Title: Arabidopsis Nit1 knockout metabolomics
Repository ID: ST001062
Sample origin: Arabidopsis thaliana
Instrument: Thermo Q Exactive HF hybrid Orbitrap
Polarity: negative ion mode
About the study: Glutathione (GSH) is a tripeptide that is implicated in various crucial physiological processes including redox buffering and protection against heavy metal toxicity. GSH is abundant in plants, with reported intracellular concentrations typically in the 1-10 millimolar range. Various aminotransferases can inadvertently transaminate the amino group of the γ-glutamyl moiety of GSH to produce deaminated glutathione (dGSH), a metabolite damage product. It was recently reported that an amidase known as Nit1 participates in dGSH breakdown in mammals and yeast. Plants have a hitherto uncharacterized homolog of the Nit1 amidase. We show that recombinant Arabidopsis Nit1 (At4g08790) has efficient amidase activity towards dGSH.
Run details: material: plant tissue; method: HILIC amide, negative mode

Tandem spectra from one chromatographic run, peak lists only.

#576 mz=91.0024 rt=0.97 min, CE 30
50.002 100
64.018 22

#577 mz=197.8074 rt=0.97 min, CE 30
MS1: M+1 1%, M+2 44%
160.841 32
162.838 88
197.807 100

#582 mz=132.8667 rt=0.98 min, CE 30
71.012 2
115.002 7
132.867 100

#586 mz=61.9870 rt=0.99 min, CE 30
61.987 100

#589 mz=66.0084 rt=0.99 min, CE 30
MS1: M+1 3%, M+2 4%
66.008 100

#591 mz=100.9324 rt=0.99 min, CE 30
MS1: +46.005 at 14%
50.955 1
73.028 2
100.932 100

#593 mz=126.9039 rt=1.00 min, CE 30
126.882 1
126.904 100
126.927 1

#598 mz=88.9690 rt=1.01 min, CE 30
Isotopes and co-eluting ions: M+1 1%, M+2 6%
60.974 47
62.071 2
88.969 100

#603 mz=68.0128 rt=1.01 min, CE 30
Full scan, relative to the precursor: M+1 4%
50.002 30
65.997 3
68.013 100

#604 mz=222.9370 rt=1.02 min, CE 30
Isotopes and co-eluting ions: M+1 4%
126.904 100

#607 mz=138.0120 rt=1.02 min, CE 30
61.987 5
63.994 5
65.013 28
82.960 19
94.031 5
96.985 12
108.020 100
111.001 6

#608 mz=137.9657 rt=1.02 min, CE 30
63.891 4
65.013 29
80.884 4
82.960 6
96.986 10
108.020 100
108.131 4
111.002 5
137.965 60

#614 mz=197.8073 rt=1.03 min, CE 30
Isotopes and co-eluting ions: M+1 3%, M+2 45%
160.841 36
162.838 92
197.807 100

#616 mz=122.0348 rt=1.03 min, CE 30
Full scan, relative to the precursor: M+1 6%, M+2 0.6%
57.974 18
61.987 75
95.024 100
122.032 72

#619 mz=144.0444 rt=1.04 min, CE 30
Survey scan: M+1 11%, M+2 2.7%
116.050 1
144.044 100

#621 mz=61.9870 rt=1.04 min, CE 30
61.987 100

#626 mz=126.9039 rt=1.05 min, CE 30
126.876 1
126.904 100

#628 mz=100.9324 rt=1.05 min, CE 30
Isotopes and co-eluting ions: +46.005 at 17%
54.741 5
60.241 5
73.028 8
100.932 100

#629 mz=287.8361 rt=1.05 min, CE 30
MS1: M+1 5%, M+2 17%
57.974 7
165.916 4
229.861 100

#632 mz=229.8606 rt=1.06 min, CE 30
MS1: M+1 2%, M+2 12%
57.974 98
165.916 34
229.861 100

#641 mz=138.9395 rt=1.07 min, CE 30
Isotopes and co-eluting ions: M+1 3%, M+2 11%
57.974 100
58.349 3
79.958 3
86.538 3
89.265 3
100.671 3

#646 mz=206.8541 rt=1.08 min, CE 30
57.974 100
206.854 64

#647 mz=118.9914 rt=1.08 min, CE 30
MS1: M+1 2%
117.243 78
118.992 100

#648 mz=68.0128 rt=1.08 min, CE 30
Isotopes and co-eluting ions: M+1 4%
50.002 70
68.013 100

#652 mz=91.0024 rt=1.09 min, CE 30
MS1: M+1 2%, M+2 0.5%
53.979 91
59.108 100
75.170 94
81.860 90

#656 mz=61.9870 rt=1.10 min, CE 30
61.987 100

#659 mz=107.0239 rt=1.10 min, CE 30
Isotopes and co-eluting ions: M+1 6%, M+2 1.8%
83.987 83
85.047 77
86.048 91
107.024 100

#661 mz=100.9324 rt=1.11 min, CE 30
59.012 4
73.028 6
100.932 100

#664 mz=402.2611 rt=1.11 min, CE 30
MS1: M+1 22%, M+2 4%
61.987 100

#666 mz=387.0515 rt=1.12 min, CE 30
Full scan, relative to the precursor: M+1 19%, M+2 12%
95.951 5
96.959 100
387.052 2
